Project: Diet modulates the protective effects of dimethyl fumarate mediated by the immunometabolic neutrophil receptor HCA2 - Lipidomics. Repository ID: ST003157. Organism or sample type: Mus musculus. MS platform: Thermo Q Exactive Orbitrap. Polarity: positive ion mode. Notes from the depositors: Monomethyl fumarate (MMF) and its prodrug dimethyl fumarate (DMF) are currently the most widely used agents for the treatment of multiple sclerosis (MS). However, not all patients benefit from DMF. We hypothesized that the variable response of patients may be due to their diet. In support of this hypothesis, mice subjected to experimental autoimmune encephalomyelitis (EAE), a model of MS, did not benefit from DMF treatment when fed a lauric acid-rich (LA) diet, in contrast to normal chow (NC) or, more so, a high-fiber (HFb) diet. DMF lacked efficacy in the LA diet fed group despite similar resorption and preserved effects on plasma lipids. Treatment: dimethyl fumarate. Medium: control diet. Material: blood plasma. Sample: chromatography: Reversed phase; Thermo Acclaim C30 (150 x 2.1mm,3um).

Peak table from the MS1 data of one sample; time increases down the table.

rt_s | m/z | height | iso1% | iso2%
609 | 1544.165 | 6.9e6 | - | -
609 | 862.554 | 6.7e6 | - | -
609 | 1540.171 | 6.5e6 | 108 | 56
609 | 1566.193 | 5.9e6 | - | -
609 | 1582.182 | 3.8e6 | 94 | -
609 | 1557.169 | 3.1e6 | - | -
609 | 1552.166 | 2.3e6 | 95 | 78
609 | 884.576 | 1.6e6 | - | -
609 | 1574.152 | 1.5e6 | - | -
609 | 1549.133 | 9.7e5 | - | -
609 | 930.542 | 7.9e5 | - | -
612 | 821.586 | 2.8e6 | - | -
612 | 900.570 | 1.5e6 | 68 | -
612 | 1576.163 | 1.5e6 | 70 | -
612 | 740.557 | 1.2e6 | 55 | -
612 | 1522.119 | 8.3e5 | 65 | -
612 | 1519.130 | 8.1e5 | - | -
619 | 924.570 | 9.3e6 | 52 | -
619 | 1628.197 | 8.6e6 | 98 | -
619 | 1602.180 | 7.6e6 | 81 | 58
619 | 1645.198 | 7.4e6 | - | -
619 | 872.555 | 6.5e6 | - | -
619 | 882.596 | 3.3e6 | - | -
619 | 1584.129 | 3.2e6 | - | -
619 | 1624.152 | 2.1e6 | - | -
619 | 846.596 | 1.8e6 | - | -
619 | 1627.170 | 1.5e6 | - | -
619 | 1657.169 | 1.4e6 | - | -
622 | 629.550 | 1.0e7 | 41 | -
622 | 1578.182 | 8.1e6 | 82 | 53
622 | 906.604 | 4.9e6 | - | -
622 | 1642.169 | 4.3e6 | - | -
622 | 833.653 | 2.2e6 | - | -
622 | 1212.369 | 2.1e6 | - | -
622 | 889.575 | 1.2e6 | - | -
626 | 1490.110 | 3.6e6 | - | -
626 | 1661.164 | 3.5e6 | - | -
626 | 1186.856 | 3.2e6 | - | -
626 | 1684.149 | 1.7e6 | - | -
626 | 1560.122 | 1.3e6 | - | -
630 | 1516.127 | 1.1e7 | 95 | 73
630 | 843.583 | 6.6e6 | 48 | 23
630 | 1504.167 | 5.7e6 | 78 | -
630 | 828.610 | 5.5e6 | - | -
630 | 1586.134 | 5.3e6 | - | -
630 | 1579.652 | 4.7e6 | - | -
630 | 1149.849 | 3.8e6 | - | -
630 | 1199.362 | 3.7e6 | 153 | -
630 | 1566.138 | 3.0e6 | 150 | -
630 | 1996.953 | 2.5e6 | - | -
630 | 1609.121 | 2.4e6 | - | -
630 | 2375.735 | 2.3e6 | 138 | -
630 | 1528.160 | 2.2e6 | - | -
630 | 1564.134 | 1.8e6 | - | -
630 | 2364.734 | 1.6e6 | - | -
630 | 1650.160 | 1.6e6 | - | -
633 | 760.678 | 8.0e6 | - | -
633 | 658.540 | 6.2e6 | 47 | -
633 | 1533.163 | 4.4e6 | - | -
633 | 2340.735 | 4.3e6 | 38 | -
633 | 2339.228 | 4.1e6 | 157 | 69
633 | 760.473 | 3.9e6 | - | -
633 | 700.526 | 3.1e6 | - | -
633 | 1576.135 | 3.1e6 | 109 | -
633 | 1428.855 | 2.7e6 | - | -
633 | 2328.234 | 2.7e6 | - | -
633 | 2370.718 | 2.0e6 | - | -
633 | 1958.940 | 1.8e6 | 304 | -
633 | 1993.934 | 1.6e6 | - | -
637 | 1531.653 | 9.0e6 | 116 | -
637 | 2301.722 | 8.7e6 | - | -
637 | 1151.867 | 6.9e6 | 72 | -
637 | 2316.230 | 4.3e6 | - | -
637 | 1957.427 | 3.7e6 | - | -
637 | 1558.181 | 3.5e6 | - | -
637 | 798.544 | 3.4e6 | 66 | -
637 | 2327.731 | 3.3e6 | 89 | -
637 | 772.077 | 2.7e6 | - | -
637 | 726.542 | 2.6e6 | - | -
637 | 1949.446 | 2.5e6 | - | -
637 | 2316.727 | 2.5e6 | - | -
637 | 824.615 | 2.3e6 | - | -
637 | 1934.935 | 2.0e6 | 268 | -
641 | 850.552 | 6.9e6 | 43 | -
641 | 1610.129 | 5.2e6 | 77 | -
641 | 1175.363 | 3.8e6 | 139 | -
641 | 1555.154 | 3.6e6 | 172 | -
643 | 809.587 | 1.0e7 | - | -
643 | 1480.888 | 8.3e6 | 68 | -
643 | 1581.164 | 5.1e6 | - | -
643 | 1581.665 | 4.9e6 | - | -
643 | 1998.453 | 4.1e6 | - | -
643 | 1997.958 | 3.6e6 | - | -
643 | 706.575 | 2.4e6 | - | -
647 | 603.535 | 8.0e6 | 53 | -
647 | 2011.469 | 5.8e6 | 125 | -
647 | 1617.673 | 4.7e6 | - | -
647 | 821.589 | 3.5e6 | 91 | -
647 | 2021.963 | 2.9e6 | 177 | -
647 | 2414.758 | 2.7e6 | 185 | -
